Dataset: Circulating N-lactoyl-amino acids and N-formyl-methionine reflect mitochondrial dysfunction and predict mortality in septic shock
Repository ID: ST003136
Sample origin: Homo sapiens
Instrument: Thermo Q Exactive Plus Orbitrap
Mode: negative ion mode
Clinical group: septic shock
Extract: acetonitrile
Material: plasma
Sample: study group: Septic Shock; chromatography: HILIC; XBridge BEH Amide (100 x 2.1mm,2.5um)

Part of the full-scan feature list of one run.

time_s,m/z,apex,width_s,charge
268,257.140,4.1e5,8,-
268,212.023,3.7e5,5,-
268,172.062,2.9e5,5,-
268,483.151,2.4e5,6,-
268,170.083,2.2e5,12,-
268,134.895,2.0e5,11,-
268,184.098,1.2e5,9,-
268,300.084,7.5e4,5,-
268,223.097,6.3e4,14,-
268,118.041,6.2e4,7,-
268,136.892,5.3e4,13,-
268,404.048,5.2e4,5,-
268,428.092,5.1e4,5,-
270,936.916,6.9e5,5,-
270,929.850,6.1e5,5,-
270,181.037,3.2e5,7,-
270,84.951,1.3e5,9,-
270,155.057,1.1e5,6,-
270,303.118,1.0e5,6,-
270,260.078,9.9e4,5,-
270,368.071,8.1e4,6,-
270,282.156,6.0e4,6,-
271,381.152,1.2e6,5,1
271,211.082,5.5e5,7,-
271,82.954,3.5e5,11,-
271,309.100,2.5e5,8,-
271,283.078,2.3e5,8,-
271,235.039,2.3e5,5,-
271,312.130,2.3e5,5,-
271,175.061,1.6e5,5,-
271,194.067,1.5e5,5,-
271,242.065,1.1e5,5,-
271,252.089,1.0e5,5,-
271,208.976,1.0e5,5,-
271,202.072,7.3e4,9,-
271,271.104,6.6e4,7,-
271,567.179,5.1e4,5,-
272,161.046,8.9e5,7,1
272,310.119,7.3e5,5,-
272,204.088,4.7e5,5,-
272,102.056,4.5e5,6,-
272,233.057,3.6e5,7,-
272,100.077,3.0e5,6,-
272,305.052,2.4e5,5,-
272,380.137,2.3e5,6,-
272,126.056,2.2e5,6,-
272,249.079,2.1e5,6,-
272,116.973,1.6e5,9,-
272,914.923,1.5e5,6,-
272,293.105,1.3e5,5,-
272,528.268,1.0e5,7,-
272,276.091,8.8e4,9,-
272,255.035,8.1e4,8,-
272,166.048,7.3e4,6,-
272,280.104,7.3e4,9,-
272,226.070,7.1e4,6,-
272,878.947,6.8e4,5,-
272,297.062,6.7e4,6,-
272,189.067,6.5e4,15,-
272,308.104,6.2e4,5,-
272,118.970,6.1e4,15,-
272,174.041,4.7e4,15,-
273,163.061,7.8e5,11,1
273,230.047,6.3e5,6,1
273,132.030,6.2e5,6,-
273,188.036,3.7e5,7,-
273,176.056,3.5e5,5,1
273,181.072,3.3e5,6,-
273,337.125,3.1e5,4,-
273,286.087,3.1e5,5,-
273,362.084,2.8e5,9,1
273,220.083,2.3e5,12,-
273,330.123,2.2e5,5,-
273,924.898,2.2e5,5,-
273,288.120,1.9e5,8,-
273,138.017,1.8e5,5,-
273,235.063,1.8e5,5,-
273,339.110,1.7e5,11,-
273,287.068,1.5e5,5,-
273,193.035,1.5e5,8,-
273,206.002,1.5e5,6,-
273,363.141,1.4e5,4,-
273,185.013,1.3e5,7,-
273,198.038,1.2e5,4,-
273,217.048,1.2e5,5,-
273,225.007,1.1e5,5,-
273,270.039,9.8e4,6,-
273,149.041,9.0e4,8,-
273,198.090,7.2e4,5,-
273,232.026,6.5e4,6,-
273,176.039,5.6e4,6,-
273,84.029,5.6e4,32,-
273,215.129,5.0e4,6,-
273,141.011,4.4e4,18,-
274,258.075,1.3e6,6,1
274,150.039,1.3e6,7,1
274,77.021,1.1e6,6,-
274,340.125,7.3e5,6,1
274,146.046,7.0e5,6,-
274,278.093,4.7e5,7,-
